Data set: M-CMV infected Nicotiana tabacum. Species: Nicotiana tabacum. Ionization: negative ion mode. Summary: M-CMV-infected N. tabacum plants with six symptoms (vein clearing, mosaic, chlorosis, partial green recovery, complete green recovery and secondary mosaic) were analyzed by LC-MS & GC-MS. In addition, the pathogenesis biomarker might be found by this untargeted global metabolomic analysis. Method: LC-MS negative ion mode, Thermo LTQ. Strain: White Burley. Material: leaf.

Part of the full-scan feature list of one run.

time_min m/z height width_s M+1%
0.68 129.1 1.4e4 6 -
0.68 325.1 1.3e4 2 23
0.68 305.2 1.3e4 2 -
0.68 369.1 1.2e4 2 -
0.68 168.2 1.1e4 2 21
0.68 371.1 1.0e4 2 -
0.68 285.1 9.5e3 3 -
0.68 381.3 9.4e3 2 -
0.68 104.1 7.9e3 3 -
0.68 183.2 7.5e3 2 -
0.68 349.1 6.8e3 2 -
0.68 148.2 6.8e3 3 -
0.68 378.0 6.7e3 3 -
0.68 636.1 6.1e3 2 -
0.68 88.1 6.0e3 10 -
0.68 379.1 5.8e3 2 -
0.68 322.1 5.7e3 4 -
0.69 179.1 2.4e5 2 8
0.69 133.0 5.9e4 6 10
0.69 366.1 3.7e4 2 35
0.69 89.0 2.3e4 6 -
0.69 341.2 1.5e4 3 30
0.69 404.0 1.5e4 3 23
0.69 105.1 1.5e4 3 -
0.69 365.3 1.3e4 2 -
0.69 225.1 1.3e4 3 -
0.69 166.2 1.1e4 3 -
0.69 102.1 1.0e4 8 -
0.69 157.1 1.0e4 8 -
0.69 215.1 9.8e3 2 22
0.69 92.0 7.6e3 8 -
0.69 360.2 6.2e3 2 -
0.69 284.2 5.8e3 4 -
0.69 242.1 3.3e4 4 13
0.69 173.1 1.1e4 3 -
0.69 101.0 9.2e3 21 -
0.69 359.0 8.0e3 2 -
0.69 144.1 6.8e3 2 -
0.69 143.1 6.3e3 4 -
0.70 87.0 2.7e4 3 -
0.70 278.9 9.5e3 3 -
0.70 121.0 7.2e3 41 -
0.71 175.1 2.9e4 2 8
0.71 207.9 1.5e4 3 -
0.72 364.1 2.0e4 2 -
0.72 103.0 1.4e4 3 -
0.72 128.0 1.1e4 2 -
0.72 368.1 9.6e3 2 -
0.72 91.0 3.3e4 5 -
0.72 154.1 8.4e3 3 -
0.73 260.8 2.2e4 6 -
0.73 355.2 7.8e3 3 -
0.73 354.2 6.5e3 3 -
0.73 137.0 5.8e3 5 -
0.74 160.9 1.1e5 7 -
0.74 260.2 9.1e3 4 -
0.74 258.9 8.3e3 2 -
0.74 200.8 7.5e3 6 -
0.74 360.6 5.7e3 3 32
0.75 114.1 8.4e3 3 -
0.76 415.2 4.5e4 2 19
0.76 453.2 1.2e4 2 19
0.76 437.0 5.6e3 3 -
0.76 253.1 2.1e4 3 20
0.78 158.1 1.4e4 3 -
0.78 284.2 6.2e3 4 -
0.79 119.0 1.1e4 24 -
0.80 188.0 2.5e4 2 -
0.82 422.9 2.8e4 2 14
0.83 341.1 5.1e5 2 13
0.83 683.1 9.7e4 2 25
0.83 404.2 2.8e4 3 15
0.83 363.1 2.7e4 3 32
0.83 705.3 2.2e4 2 36
0.83 387.1 2.1e4 2 25
0.83 721.3 1.8e4 2 31
0.83 422.3 8.1e3 2 -
0.87 116.1 1.4e4 5 -
0.89 174.1 7.3e3 3 -
1.01 222.7 7.8e3 33 -
1.01 395.1 6.8e3 2 15
1.07 151.0 3.2e5 2 7
1.07 208.9 2.1e4 3 19
1.07 343.0 1.5e4 2 23
1.13 122.1 6.5e3 3 -
1.14 137.0 1.0e4 3 -
1.16 330.1 6.2e4 3 14
1.17 246.9 3.2e4 2 12
1.17 123.1 1.2e4 3 -
1.17 203.1 6.0e3 2 12
1.18 218.0 1.7e5 1 10
1.18 180.1 1.4e4 5 12
1.21 168.0 2.3e4 3 12
1.21 187.1 8.2e3 4 -
1.23 150.1 8.9e3 6 -
1.25 242.0 8.4e3 4 20
1.26 243.9 8.1e3 3 15
1.29 208.0 1.0e4 2 -
1.32 328.9 6.5e3 3 -
1.33 500.2 7.1e3 2 27
1.36 283.1 1.3e4 2 22
1.37 243.1 3.2e5 2 10
1.37 486.9 3.6e4 2 18
1.37 111.0 2.1e4 2 -
1.37 289.0 1.4e4 2 23
1.38 306.0 3.0e4 2 25
1.38 279.1 1.5e4 2 13
1.39 133.0 6.0e5 2 7
1.39 377.0 1.9e4 2 14
1.39 190.9 1.0e4 2 21
1.39 130.1 4.1e4 3 11
1.42 355.1 8.0e3 2 21
1.43 218.0 6.5e4 2 12
1.43 237.0 7.7e3 2 9
1.44 243.0 5.9e4 2 11
1.45 346.1 3.1e4 2 15
1.47 215.9 9.0e3 2 -
1.47 166.0 6.6e3 3 -
1.50 285.2 6.0e3 2 20
1.52 228.0 1.2e4 2 12
1.53 501.2 5.9e3 2 22
1.57 385.1 4.1e4 2 16
1.57 222.9 7.6e3 3 17
1.59 282.1 1.0e4 2 -
1.59 206.9 7.0e3 2 16
1.59 353.1 7.1e3 3 23
1.60 134.0 2.5e5 2 8
1.60 197.0 3.6e4 2 9
1.60 260.8 1.6e4 1 13
1.60 293.1 1.0e4 2 16
1.60 180.0 6.4e3 2 -
1.62 232.1 8.6e3 2 16
1.65 446.2 7.6e3 2 18
1.66 293.1 1.2e4 2 14
1.66 357.1 7.1e3 2 20
1.71 330.0 1.8e4 2 16
1.73 136.0 1.9e4 3 -
1.80 307.1 8.8e3 2 18
1.80 251.2 7.5e3 2 11
1.81 504.2 7.5e3 2 29
1.86 354.9 8.8e3 2 18
1.91 172.1 1.6e5 2 11
1.92 171.1 8.1e4 2 -
1.92 170.1 5.5e4 2 -
1.92 169.1 1.8e4 2 -
1.94 337.2 3.2e4 2 16
1.94 353.2 7.8e3 2 24
1.94 164.0 7.9e4 2 -
2.01 186.1 1.6e4 3 -
2.01 241.1 8.2e3 2 18
2.14 367.1 6.2e3 2 20
2.16 648.4 1.8e4 2 61
2.16 439.3 1.5e4 3 28
2.16 626.0 8.7e3 2 26
2.16 664.4 5.7e3 2 40
2.17 208.1 1.1e6 2 12
2.17 417.2 1.9e5 3 26
2.17 254.0 1.8e4 2 -
2.17 415.4 1.3e4 2 -
2.17 625.4 9.7e3 2 -
2.18 207.1 8.7e4 3 -
2.18 417.0 7.5e4 3 -
2.18 416.2 2.5e4 4 -
2.19 203.1 4.6e4 2 13
2.23 247.1 1.1e4 2 14
2.26 351.2 8.0e3 2 17
2.29 368.0 8.1e3 2 22
2.29 337.1 7.6e3 2 18
2.41 299.1 1.3e4 2 14
2.42 337.1 1.7e4 2 18
2.49 351.2 3.7e4 2 17
2.49 349.1 8.2e3 2 -
2.57 126.1 1.9e4 2 15
2.57 467.3 7.6e3 2 22
2.68 275.0 5.6e3 3 18
2.72 261.1 2.2e4 2 14
2.73 450.2 6.6e3 2 25
2.74 175.1 1.0e4 2 11
2.78 472.3 1.4e4 3 28
2.83 171.1 7.9e3 9 -
2.92 686.3 7.8e3 2 50
2.92 387.3 7.3e3 2 19
2.93 293.1 1.2e4 2 14
2.93 198.1 1.4e6 2 13
2.93 396.9 1.9e5 2 25
2.93 398.9 1.3e5 2 22
2.93 401.0 4.0e4 2 14
2.93 600.1 1.7e4 2 28
2.93 620.2 1.5e4 2 49
2.93 419.1 1.3e4 3 27
2.93 618.2 1.1e4 2 58
2.93 821.0 1.1e4 2 36
2.93 421.2 8.5e3 2 27
2.93 243.9 8.1e3 2 27
2.93 819.0 7.6e3 2 53
2.93 622.3 6.8e3 2 33
2.93 823.0 6.6e3 2 48
2.93 602.1 5.9e3 2 27
2.94 282.0 8.3e3 3 -
2.94 437.1 5.7e3 2 26
